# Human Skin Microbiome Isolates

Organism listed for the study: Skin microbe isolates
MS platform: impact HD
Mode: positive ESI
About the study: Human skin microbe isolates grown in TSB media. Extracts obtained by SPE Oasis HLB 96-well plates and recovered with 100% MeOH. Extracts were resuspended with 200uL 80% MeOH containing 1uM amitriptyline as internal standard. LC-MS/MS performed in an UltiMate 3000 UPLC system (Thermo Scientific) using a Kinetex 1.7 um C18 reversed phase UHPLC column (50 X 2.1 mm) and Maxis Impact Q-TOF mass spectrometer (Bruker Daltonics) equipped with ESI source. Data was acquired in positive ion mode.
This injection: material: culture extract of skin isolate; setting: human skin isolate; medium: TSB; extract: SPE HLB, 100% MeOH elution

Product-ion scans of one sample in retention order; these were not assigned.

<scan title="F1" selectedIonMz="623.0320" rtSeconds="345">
<mz>331.9432 393.9625 413.9712 415.9652 455.9817 475.9890 477.9848 540.0034 558.0142 623.0309</mz>
<abundance>12 21 13 14 20 19 35 100 34 79</abundance>
</scan>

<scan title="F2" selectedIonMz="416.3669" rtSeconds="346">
<mz>70.0279 88.0430 114.0614 132.0756 133.0782 150.0878 251.0310 311.2823 312.2867 416.3668</mz>
<abundance>5 6 11 70 7 8 4 100 28 19</abundance>
</scan>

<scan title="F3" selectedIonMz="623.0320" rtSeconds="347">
<mz>331.9435 393.9630 413.9702 415.9648 455.9825 475.9890 477.9846 540.0037 558.0150 623.0311</mz>
<abundance>11 25 15 15 22 22 37 100 34 94</abundance>
</scan>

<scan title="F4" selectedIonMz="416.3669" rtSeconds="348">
<mz>70.0342 88.0431 132.0753 133.0764 251.0349 311.2820 312.2868 313.2881 416.3630</mz>
<abundance>6 7 73 7 8 100 25 4 12</abundance>
</scan>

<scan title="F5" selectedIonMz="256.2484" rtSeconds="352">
<mz>74.0242 88.0434 102.0599 148.9901 256.2488</mz>
<abundance>7 18 9 5 100</abundance>
</scan>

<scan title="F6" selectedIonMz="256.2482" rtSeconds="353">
<mz>88.0439 95.0529 97.0679 102.0618 256.2488</mz>
<abundance>14 4 4 11 100</abundance>
</scan>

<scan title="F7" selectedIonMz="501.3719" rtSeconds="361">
<mz>498.2794 501.3701</mz>
<abundance>10 100</abundance>
</scan>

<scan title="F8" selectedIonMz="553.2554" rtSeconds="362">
<mz>123.0887 201.1008 211.1247 229.1384 283.2517 340.3095 419.1719 550.6249 551.6292 553.2557</mz>
<abundance>8 5 7 10 18 9 5 43 25 100</abundance>
</scan>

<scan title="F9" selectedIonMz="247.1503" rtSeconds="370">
<mz>70.0304 83.0293 98.0286 107.0297 120.0530 124.0596 125.0628 148.0616 154.0505 165.0878</mz>
<abundance>5 6 4 8 10 100 6 23 12 11</abundance>
</scan>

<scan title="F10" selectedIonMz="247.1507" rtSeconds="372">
<mz>83.0276 107.0307 120.0538 124.0596 125.0624 148.0621 165.0898</mz>
<abundance>4 13 14 100 5 18 9</abundance>
</scan>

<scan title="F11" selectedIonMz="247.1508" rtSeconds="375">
<mz>98.0275 103.0233 107.0295 120.0529 124.0596 148.0613 149.0615 154.0497 165.0893</mz>
<abundance>5 4 5 10 100 19 3 12 5</abundance>
</scan>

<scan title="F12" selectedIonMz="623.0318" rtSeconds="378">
<mz>331.9433 393.9629 413.9709 415.9672 455.9825 475.9890 477.9852 540.0042 558.0137 623.0316</mz>
<abundance>12 25 13 13 19 22 34 100 30 81</abundance>
</scan>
